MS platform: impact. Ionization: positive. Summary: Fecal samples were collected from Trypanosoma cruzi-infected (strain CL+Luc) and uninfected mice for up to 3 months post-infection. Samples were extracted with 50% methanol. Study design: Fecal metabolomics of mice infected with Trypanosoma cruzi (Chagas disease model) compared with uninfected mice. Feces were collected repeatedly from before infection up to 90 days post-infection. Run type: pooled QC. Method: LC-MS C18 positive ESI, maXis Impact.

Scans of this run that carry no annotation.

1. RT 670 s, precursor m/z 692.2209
692.222 : 999
226.955 : 134
688.729 : 101
175.138 : 84
688.471 : 84
689.455 : 82
525.352 : 74
438.290 : 74
467.309 : 73
679.460 : 72
554.880 : 67
409.269 : 65
99.085 : 65
689.224 : 64
467.819 : 64
496.333 : 61
115.079 : 61
583.390 : 57

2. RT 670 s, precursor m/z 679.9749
677.407 : 999
677.218 : 872
677.715 : 692
677.462 : 629
676.965 : 568
677.962 : 389
678.412 : 372
175.138 : 295
438.293 : 290
87.051 : 246
233.178 : 244
117.096 : 226
186.130 : 200
216.925 : 197
678.219 : 195
389.248 : 181
380.246 : 172
395.254 : 161

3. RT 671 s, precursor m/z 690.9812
687.471 : 999
688.473 : 779
688.224 : 763
687.968 : 631
687.811 : 626
688.719 : 378
688.138 : 348
226.954 : 344
689.452 : 342
409.269 : 283
467.314 : 281
554.371 : 250
117.095 : 243
679.463 : 242
438.791 : 237
99.086 : 236
186.128 : 233
688.976 : 230

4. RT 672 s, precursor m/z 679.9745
677.461 : 999
677.413 : 654
676.965 : 472
677.714 : 463
677.217 : 448
678.419 : 261
607.394 : 245
677.969 : 239
438.288 : 213
117.096 : 204
467.310 : 181
175.139 : 164
87.051 : 155
678.201 : 153
216.926 : 150
621.416 : 149
554.375 : 138
226.955 : 135

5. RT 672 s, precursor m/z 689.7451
686.798 : 999
687.138 : 845
687.471 : 563
686.453 : 481
688.223 : 303
687.808 : 260
686.120 : 255
687.968 : 197
438.292 : 127
117.096 : 107
380.249 : 105
447.299 : 100
496.331 : 99
548.360 : 96
409.271 : 94
525.353 : 92
467.312 : 84
554.376 : 83

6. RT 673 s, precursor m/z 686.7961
686.799 : 999
117.096 : 216
87.049 : 198
525.350 : 139
679.467 : 137
186.130 : 113
447.296 : 104
583.399 : 96
438.288 : 92
233.178 : 85
99.085 : 82
505.332 : 82
226.953 : 82
389.257 : 78
496.338 : 77
431.281 : 75
175.138 : 74
467.312 : 71

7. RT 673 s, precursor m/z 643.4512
640.405 : 999
640.914 : 786
641.414 : 465
554.375 : 158
634.422 : 154
424.271 : 149
496.337 : 138
482.320 : 129
226.954 : 120
216.929 : 117
380.244 : 115
366.229 : 114
511.350 : 109
583.899 : 106
447.295 : 104
641.916 : 104
117.094 : 97
438.791 : 97

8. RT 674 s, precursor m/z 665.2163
226.954 : 999
438.294 : 756
467.309 : 722
389.255 : 618
409.273 : 579
583.394 : 573
663.428 : 559
525.355 : 542
554.372 : 522
467.818 : 466
612.414 : 395
496.330 : 367
447.295 : 358
158.965 : 350
563.377 : 350
233.177 : 344
87.049 : 333
554.878 : 333

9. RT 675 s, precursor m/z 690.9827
687.470 : 999
688.221 : 757
688.471 : 631
687.965 : 511
687.809 : 353
688.728 : 321
496.329 : 315
688.971 : 291
689.447 : 290
612.410 : 278
438.285 : 277
226.955 : 263
525.353 : 259
467.311 : 247
554.374 : 243
583.397 : 242
548.360 : 235
175.139 : 219

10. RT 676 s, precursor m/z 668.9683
666.206 : 999
665.956 : 732
666.454 : 657
666.705 : 497
666.962 : 291
226.955 : 189
667.451 : 175
666.765 : 164
667.101 : 149
158.970 : 142
667.201 : 111
496.331 : 99
447.301 : 80
87.050 : 80
175.137 : 60
637.409 : 60
467.313 : 59
666.299 : 55

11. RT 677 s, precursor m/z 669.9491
669.946 : 999
666.459 : 768
666.708 : 509
666.949 : 400
226.953 : 262
667.211 : 226
666.205 : 174
158.968 : 146
666.781 : 135
87.050 : 128
667.107 : 123
438.289 : 121
667.446 : 121
431.277 : 117
389.247 : 113
117.095 : 111
667.786 : 100
475.309 : 100

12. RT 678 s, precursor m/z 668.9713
666.459 : 999
666.206 : 826
665.959 : 795
666.710 : 621
666.960 : 446
226.955 : 239
667.106 : 157
667.447 : 152
666.777 : 148
158.969 : 138
667.208 : 122
380.248 : 73
621.421 : 73
475.308 : 72
583.893 : 69
438.286 : 68
666.383 : 67
583.399 : 65

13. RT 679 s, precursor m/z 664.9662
226.955 : 999
389.256 : 970
380.249 : 909
158.969 : 712
663.454 : 644
467.815 : 625
447.294 : 622
525.350 : 577
583.395 : 551
351.224 : 532
438.296 : 516
554.370 : 487
157.107 : 483
591.392 : 480
409.768 : 474
583.893 : 474
186.125 : 470
467.310 : 448

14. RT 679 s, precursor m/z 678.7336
677.212 : 999
676.966 : 570
438.290 : 364
525.356 : 278
675.946 : 253
496.333 : 250
554.369 : 230
380.252 : 222
447.298 : 192
583.392 : 185
605.408 : 185
467.306 : 174
489.322 : 173
402.257 : 158
584.391 : 158
460.308 : 155
99.086 : 151
186.125 : 144

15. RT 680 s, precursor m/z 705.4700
705.468 : 999
703.230 : 907
703.479 : 780
702.977 : 669
703.729 : 474
87.049 : 190
226.956 : 189
691.970 : 172
702.726 : 161
467.312 : 120
186.128 : 118
692.472 : 106
203.129 : 98
554.372 : 82
692.719 : 76
117.097 : 74
389.251 : 73
158.969 : 71

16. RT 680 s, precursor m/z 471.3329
471.332 : 999
80.953 : 82
469.387 : 70
175.039 : 53

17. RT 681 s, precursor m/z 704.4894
702.976 : 999
226.955 : 331
87.050 : 316
702.731 : 209
702.484 : 192
117.097 : 191
175.137 : 184
389.255 : 179
525.356 : 174
438.292 : 169
496.336 : 168
467.315 : 158
692.221 : 147
554.878 : 130
692.473 : 124
409.269 : 121
200.129 : 119
671.459 : 116

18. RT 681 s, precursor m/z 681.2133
681.214 : 999
117.097 : 85
554.371 : 84
679.459 : 80
677.471 : 71
389.258 : 69
641.431 : 66
678.415 : 65
447.296 : 63
438.290 : 60
677.716 : 59
468.303 : 56
525.358 : 54
505.333 : 51
526.348 : 49
623.405 : 49
409.265 : 48
467.311 : 45

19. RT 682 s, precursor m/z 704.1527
226.954 : 999
87.050 : 864
117.096 : 562
467.312 : 432
702.476 : 418
175.137 : 384
525.353 : 380
496.333 : 374
203.132 : 352
233.176 : 332
409.262 : 304
554.374 : 302
692.220 : 302
554.881 : 293
261.177 : 288
496.833 : 288
583.391 : 287
612.421 : 246

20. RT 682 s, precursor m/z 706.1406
706.145 : 999
703.229 : 729
702.979 : 617
703.476 : 560
703.730 : 395
87.050 : 218
702.735 : 150
226.956 : 132
175.138 : 124
692.217 : 105
691.965 : 101
704.476 : 98
117.096 : 94
703.980 : 85
525.352 : 79
704.232 : 68
447.301 : 67
417.244 : 59

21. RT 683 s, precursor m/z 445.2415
445.243 : 999
399.238 : 284
443.335 : 249
443.302 : 224
175.040 : 71
158.970 : 58
400.243 : 58
176.070 : 56

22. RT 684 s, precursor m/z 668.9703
666.209 : 999
665.957 : 822
666.458 : 704
666.710 : 522
666.957 : 316
226.954 : 215
667.210 : 156
158.968 : 133
667.113 : 126
666.773 : 109
554.370 : 96
667.446 : 95
447.290 : 87
467.312 : 81
525.355 : 80
576.388 : 78
438.289 : 77
90.982 : 73

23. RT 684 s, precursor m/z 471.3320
471.331 : 999
90.982 : 61
469.393 : 48
176.068 : 47
469.307 : 42

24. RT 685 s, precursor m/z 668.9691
666.460 : 999
666.205 : 946
665.958 : 767
666.710 : 700
666.960 : 357
226.956 : 210
667.106 : 194
667.212 : 145
667.451 : 135
447.297 : 126
666.769 : 122
496.332 : 118
554.374 : 117
409.268 : 116
504.334 : 104
525.350 : 102
158.967 : 101
405.248 : 94

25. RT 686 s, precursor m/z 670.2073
670.207 : 999
666.713 : 343
666.454 : 157
666.964 : 150
87.050 : 112
226.956 : 103
409.269 : 96
158.968 : 85
467.312 : 81
667.114 : 79
81.037 : 77
446.288 : 75
641.430 : 71
438.295 : 68
621.415 : 60
554.377 : 59
460.299 : 55
562.371 : 54

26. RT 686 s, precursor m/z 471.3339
471.329 : 999
135.007 : 53
469.376 : 46

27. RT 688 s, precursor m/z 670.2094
670.206 : 999
666.710 : 238
666.954 : 142
666.457 : 120
226.956 : 104
496.334 : 81
667.208 : 75
667.456 : 72
666.774 : 58
583.400 : 55
417.266 : 53
438.291 : 53
554.371 : 50
525.346 : 50
158.968 : 50
467.308 : 49
504.322 : 48
388.749 : 46

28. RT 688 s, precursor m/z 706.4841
706.486 : 999
703.228 : 326
703.482 : 284
702.974 : 230
226.956 : 194
117.095 : 142
703.731 : 130
703.991 : 125
704.471 : 93
704.977 : 79
692.227 : 77
496.326 : 76
704.236 : 74
186.129 : 69
409.269 : 64
554.374 : 58
702.727 : 55
525.357 : 55

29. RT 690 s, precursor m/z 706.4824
706.484 : 999
702.976 : 320
703.225 : 320
703.474 : 265
226.955 : 156
703.719 : 143
87.049 : 121
692.470 : 111
117.095 : 101
703.977 : 101
704.977 : 92
692.224 : 89
175.135 : 86
583.402 : 80
583.903 : 80
525.351 : 76
704.474 : 74
389.250 : 71

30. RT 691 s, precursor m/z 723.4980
117.094 : 999
87.050 : 917
721.245 : 778
720.495 : 750
216.925 : 741
721.492 : 625
706.488 : 610
706.977 : 589
200.124 : 583
203.134 : 568
226.955 : 535
115.081 : 504
158.968 : 495
703.231 : 477
435.291 : 465
496.330 : 459
157.107 : 443
641.430 : 434

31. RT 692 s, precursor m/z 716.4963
713.735 : 999
713.992 : 765
714.236 : 607
713.486 : 605
714.487 : 282
87.050 : 197
226.958 : 145
714.740 : 142
117.096 : 129
175.138 : 125
562.375 : 123
525.855 : 119
233.179 : 113
518.344 : 113
482.316 : 111
714.814 : 105
446.299 : 102
605.412 : 100

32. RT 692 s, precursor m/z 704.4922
702.979 : 999
226.955 : 994
702.734 : 939
702.487 : 454
186.125 : 250
467.309 : 248
702.930 : 220
175.139 : 211
496.331 : 207
447.296 : 205
505.340 : 203
612.418 : 183
117.097 : 175
362.930 : 175
525.351 : 166
351.233 : 164
525.859 : 149
701.466 : 147

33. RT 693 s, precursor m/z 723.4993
87.050 : 999
226.953 : 839
233.176 : 449
720.750 : 397
721.485 : 355
175.135 : 346
703.226 : 298
706.988 : 292
200.124 : 284
216.926 : 284
117.096 : 277
720.491 : 277
720.994 : 266
706.735 : 261
157.128 : 252
158.966 : 242
681.221 : 228
505.332 : 226

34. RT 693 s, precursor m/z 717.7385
717.738 : 999
714.491 : 161
714.245 : 154
87.048 : 141
713.985 : 139
216.925 : 101
117.095 : 98
233.178 : 86
715.484 : 83
226.956 : 79
715.808 : 79
433.279 : 71
555.879 : 67
482.316 : 66
468.301 : 66
583.908 : 65
583.389 : 64
175.138 : 63

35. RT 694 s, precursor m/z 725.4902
725.487 : 999
87.050 : 309
117.095 : 156
203.132 : 123
706.980 : 115
706.733 : 112
175.136 : 110
706.480 : 103
583.399 : 101
707.233 : 91
706.153 : 85
417.249 : 84
216.925 : 81
709.470 : 77
410.272 : 77
467.310 : 76
475.294 : 76
380.242 : 75

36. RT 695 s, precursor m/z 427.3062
427.306 : 999
90.982 : 341
158.969 : 190
226.956 : 79
425.295 : 53

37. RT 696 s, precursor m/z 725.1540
725.153 : 999
87.050 : 286
117.097 : 114
200.127 : 103
706.734 : 102
203.134 : 101
226.955 : 90
175.138 : 83
417.251 : 67
216.926 : 67
706.485 : 65
467.812 : 60
409.270 : 58
380.249 : 57
525.351 : 57
709.479 : 57
261.178 : 56
679.456 : 54

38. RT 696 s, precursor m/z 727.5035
725.153 : 999
725.493 : 844
724.817 : 730
725.828 : 545
724.994 : 175
724.504 : 118
87.051 : 86
706.981 : 69
725.257 : 67
226.955 : 64
175.136 : 57
709.476 : 54
713.732 : 48
724.258 : 46
117.094 : 45
710.152 : 40
709.829 : 40
158.968 : 39

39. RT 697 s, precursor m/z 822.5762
822.574 : 999
496.337 : 111
554.376 : 106
525.356 : 103
467.314 : 100
737.503 : 69
380.251 : 66
563.378 : 61
438.291 : 59
525.852 : 59
447.296 : 56
621.428 : 56
795.536 : 56
117.096 : 56
467.817 : 55
175.136 : 49
233.180 : 49
583.892 : 47

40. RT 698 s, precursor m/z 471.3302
471.331 : 999
469.392 : 35

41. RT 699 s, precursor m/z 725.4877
725.491 : 999
87.050 : 206
226.955 : 142
706.986 : 133
706.728 : 125
117.097 : 119
583.392 : 110
200.126 : 100
467.313 : 87
706.483 : 85
233.181 : 84
447.285 : 78
389.251 : 74
371.244 : 71
186.127 : 70
216.927 : 68
525.352 : 68
649.412 : 65

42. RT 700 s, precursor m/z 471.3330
471.331 : 999

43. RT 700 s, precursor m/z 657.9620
226.954 : 999
158.968 : 964
216.927 : 799
467.315 : 765
540.359 : 638
525.354 : 634
447.295 : 542
438.292 : 519
583.388 : 511
505.336 : 488
654.432 : 484
409.269 : 473
409.767 : 453
655.690 : 453
218.925 : 442
656.438 : 427
612.414 : 423
655.948 : 411

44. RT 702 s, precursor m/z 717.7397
717.740 : 999
714.243 : 197
713.996 : 120
554.379 : 102
117.097 : 77
87.049 : 73
496.843 : 70
714.494 : 67
467.309 : 67
216.925 : 65
612.422 : 64
447.298 : 64
583.898 : 64
702.977 : 63
409.773 : 59
454.284 : 58
389.250 : 58
226.956 : 56

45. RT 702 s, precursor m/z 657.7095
226.954 : 999
583.397 : 741
511.340 : 645
438.292 : 618
496.327 : 590
467.314 : 500
569.379 : 481
627.422 : 451
540.363 : 445
158.970 : 421
496.828 : 421
554.376 : 409
216.925 : 403
482.310 : 384
655.942 : 381
380.247 : 372
505.337 : 366
447.298 : 345

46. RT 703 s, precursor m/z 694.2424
691.970 : 999
691.472 : 960
692.219 : 951
692.463 : 748
438.286 : 568
496.329 : 519
226.954 : 504
525.349 : 469
691.725 : 460
525.857 : 458
216.929 : 440
692.714 : 385
583.393 : 345
447.294 : 302
681.455 : 264
158.969 : 262
612.417 : 262
389.258 : 236

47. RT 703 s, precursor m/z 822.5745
822.571 : 999
496.335 : 142
467.312 : 129
583.897 : 128
525.350 : 117
554.373 : 113
438.292 : 104
583.393 : 102
117.096 : 91
233.180 : 73
389.252 : 73
795.541 : 69
737.500 : 68
99.086 : 68
612.409 : 65
641.436 : 65
409.274 : 62
447.294 : 62

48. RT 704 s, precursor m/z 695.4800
695.478 : 999
692.222 : 176
226.954 : 162
554.376 : 148
438.292 : 142
691.976 : 133
692.466 : 131
467.312 : 127
681.463 : 120
409.268 : 113
612.415 : 108
583.894 : 98
583.392 : 88
409.775 : 74
584.390 : 72
117.095 : 69
380.751 : 68
496.336 : 68

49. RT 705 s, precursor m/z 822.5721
822.571 : 999
467.312 : 141
525.352 : 109
496.333 : 101
409.270 : 89
438.291 : 86
389.251 : 63
117.093 : 62
409.768 : 57
226.956 : 54
525.853 : 54
351.224 : 53
447.294 : 48
737.497 : 47
554.872 : 46
583.389 : 46
115.081 : 45
554.370 : 44

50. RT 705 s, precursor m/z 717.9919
717.988 : 999
186.127 : 145
226.951 : 116
117.096 : 108
447.291 : 101
583.394 : 89
555.361 : 89
438.294 : 80
657.434 : 77
714.250 : 76
714.748 : 76
526.352 : 74
454.291 : 72
409.262 : 68
461.292 : 68
702.981 : 67
175.137 : 67
605.400 : 65

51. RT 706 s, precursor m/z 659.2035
659.200 : 999
525.860 : 84
409.267 : 78
554.374 : 76
226.956 : 76
438.293 : 69
496.339 : 65
216.926 : 63
453.297 : 56
380.250 : 56
117.095 : 49
175.136 : 45
511.337 : 45
419.264 : 40
467.309 : 40
447.296 : 39
431.280 : 35
563.375 : 33

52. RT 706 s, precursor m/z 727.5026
725.832 : 999
725.499 : 960
725.152 : 342
724.822 : 260
724.502 : 227
226.954 : 143
724.745 : 131
724.995 : 118
725.247 : 111
706.729 : 101
467.308 : 87
707.228 : 81
525.354 : 77
175.136 : 75
713.741 : 61
724.262 : 61
438.284 : 59
216.929 : 57

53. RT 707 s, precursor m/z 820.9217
438.289 : 999
496.331 : 978
795.544 : 907
409.271 : 852
467.310 : 834
525.350 : 767
175.138 : 745
583.394 : 742
389.252 : 672
554.381 : 663
447.298 : 593
380.250 : 586
438.795 : 544
737.505 : 452
117.095 : 449
371.243 : 425
351.231 : 406
738.514 : 406

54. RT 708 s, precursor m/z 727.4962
725.498 : 999
725.831 : 825
725.154 : 352
724.497 : 331
724.751 : 180
724.820 : 172
724.255 : 164
706.984 : 139
725.251 : 135
226.952 : 131
467.319 : 123
724.996 : 104
117.095 : 102
706.730 : 98
725.736 : 90
216.926 : 88
723.996 : 81
707.233 : 74

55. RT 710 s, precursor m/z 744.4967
744.496 : 999
87.048 : 236
742.755 : 125
742.508 : 98
729.160 : 95
200.122 : 93
706.977 : 70
728.997 : 68
728.495 : 64
417.242 : 62
226.959 : 60
229.144 : 60
729.486 : 49
728.752 : 49
203.132 : 49
725.837 : 46
117.097 : 44
158.971 : 43

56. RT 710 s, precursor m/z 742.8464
740.003 : 999
739.507 : 993
739.756 : 917
87.048 : 741
739.251 : 688
740.261 : 529
728.998 : 437
706.983 : 350
729.168 : 321
739.001 : 239
739.816 : 239
706.728 : 237
157.123 : 229
728.738 : 222
216.923 : 218
510.320 : 218
740.175 : 216
203.132 : 208

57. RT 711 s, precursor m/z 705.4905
226.955 : 999
702.981 : 736
702.477 : 667
702.729 : 643
703.477 : 363
703.235 : 344
583.387 : 285
158.969 : 277
117.095 : 255
613.405 : 199
525.354 : 190
605.402 : 190
584.877 : 185
467.311 : 182
703.732 : 181
157.125 : 179
496.332 : 178
679.471 : 171

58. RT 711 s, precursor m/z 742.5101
739.507 : 999
739.258 : 557
739.749 : 515
87.049 : 412
740.497 : 407
740.003 : 339
226.955 : 313
740.253 : 264
742.505 : 255
706.717 : 249
739.007 : 247
117.096 : 192
740.183 : 171
203.132 : 169
533.337 : 150
233.182 : 145
439.285 : 144
706.476 : 144

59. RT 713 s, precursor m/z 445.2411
445.241 : 999
399.234 : 282
443.331 : 209
443.297 : 170
341.194 : 86
90.982 : 66
175.040 : 65
400.242 : 52
158.972 : 49

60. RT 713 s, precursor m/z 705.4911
702.981 : 999
702.727 : 867
702.484 : 815
226.956 : 724
703.227 : 536
158.970 : 361
525.353 : 319
351.226 : 199
175.139 : 173
117.096 : 170
576.392 : 170
612.414 : 167
670.448 : 161
703.728 : 159
583.397 : 155
496.836 : 148
389.255 : 142
438.292 : 142
